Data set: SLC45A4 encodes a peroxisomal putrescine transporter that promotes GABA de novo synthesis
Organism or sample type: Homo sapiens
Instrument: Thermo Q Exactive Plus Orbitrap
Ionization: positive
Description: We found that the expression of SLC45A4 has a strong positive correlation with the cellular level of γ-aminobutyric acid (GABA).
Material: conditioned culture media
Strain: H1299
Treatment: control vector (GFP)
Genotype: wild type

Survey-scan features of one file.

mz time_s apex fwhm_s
562.344 504 9.2e4 22
540.331 504 6.3e4 30
322.213 505 5.3e4 44
219.110 505 1.6e5 70
158.165 505 6.6e4 67
110.072 505 1.2e5 79
319.040 505 1.0e5 9
203.223 505 1.0e5 46
147.163 505 6.2e4 59
297.058 506 2.7e5 9
628.383 506 7.1e4 25
252.171 506 5.9e4 66
451.289 506 4.8e4 9
309.218 508 5.5e4 116
157.080 509 6.2e4 80
318.264 510 5.1e4 204
460.276 510 5.7e4 161
178.059 511 5.6e4 49
119.086 511 4.9e4 13
158.137 512 2.1e5 164
217.106 512 1.4e5 72
153.209 512 5.2e4 56
275.111 512 4.9e4 92
261.131 512 5.0e4 76
248.170 513 6.8e4 67
128.954 516 3.4e5 79
111.056 516 2.6e5 190
239.978 516 6.0e4 77
280.954 517 9.4e4 71
186.996 518 6.8e4 73
115.123 519 6.6e4 164
144.928 520 6.3e4 77
182.032 520 8.3e4 69
140.986 520 4.9e4 32
150.179 523 3.9e5 60
112.113 523 1.5e5 65
250.025 523 7.4e4 154
135.177 523 6.1e4 59
113.071 524 7.3e4 714
217.107 525 1.2e5 8
102.056 526 3.7e5 11
167.049 526 6.2e4 69
140.057 526 4.9e4 37
208.044 527 3.2e5 79
225.073 527 7.7e4 72
361.060 527 6.2e4 4
214.007 527 1.2e5 8
313.932 527 1.1e5 8
171.077 527 6.6e4 7
147.169 527 3.8e5 60
291.950 527 9.7e4 7
117.066 527 6.1e4 145
129.139 528 2.7e5 61
217.106 528 1.1e5 5
399.179 528 5.0e4 29
481.318 528 4.9e4 23
116.090 528 5.8e4 99
111.017 529 5.9e4 83
102.067 529 2.7e5 585
89.055 529 5.2e4 109
93.022 531 5.0e4 68
166.052 531 4.9e4 58
265.177 532 1.5e5 74
308.091 532 5.4e4 23
142.134 533 5.1e4 59
173.129 534 6.0e4 565
162.907 534 3.5e5 82
114.103 534 2.8e5 107
217.107 535 1.1e5 11
178.009 536 1.5e5 17
203.934 536 1.1e5 91
100.051 537 7.1e4 418
134.118 540 5.2e4 94
267.144 543 5.1e4 77
206.078 543 5.3e4 67
241.050 547 2.0e5 64
200.023 547 2.3e5 64
222.005 547 1.5e5 70
75.101 548 5.1e4 78
262.982 548 8.4e4 33
284.814 552 4.7e4 20
184.889 556 8.7e4 80
399.178 558 4.9e4 14
338.108 559 5.5e4 55
233.079 560 9.9e4 113
197.090 560 6.9e4 79
393.298 560 5.9e4 118
87.067 561 5.9e4 78
114.067 561 5.1e4 122
178.023 562 6.2e4 84
129.077 562 1.3e5 495
142.948 562 6.1e4 72
342.177 564 5.2e4 19
199.999 564 8.1e4 18
108.056 565 6.6e4 117
284.134 565 5.1e4 14
158.068 565 4.8e4 16
257.100 566 3.1e5 81
141.066 566 6.7e4 443
298.150 566 6.2e4 30
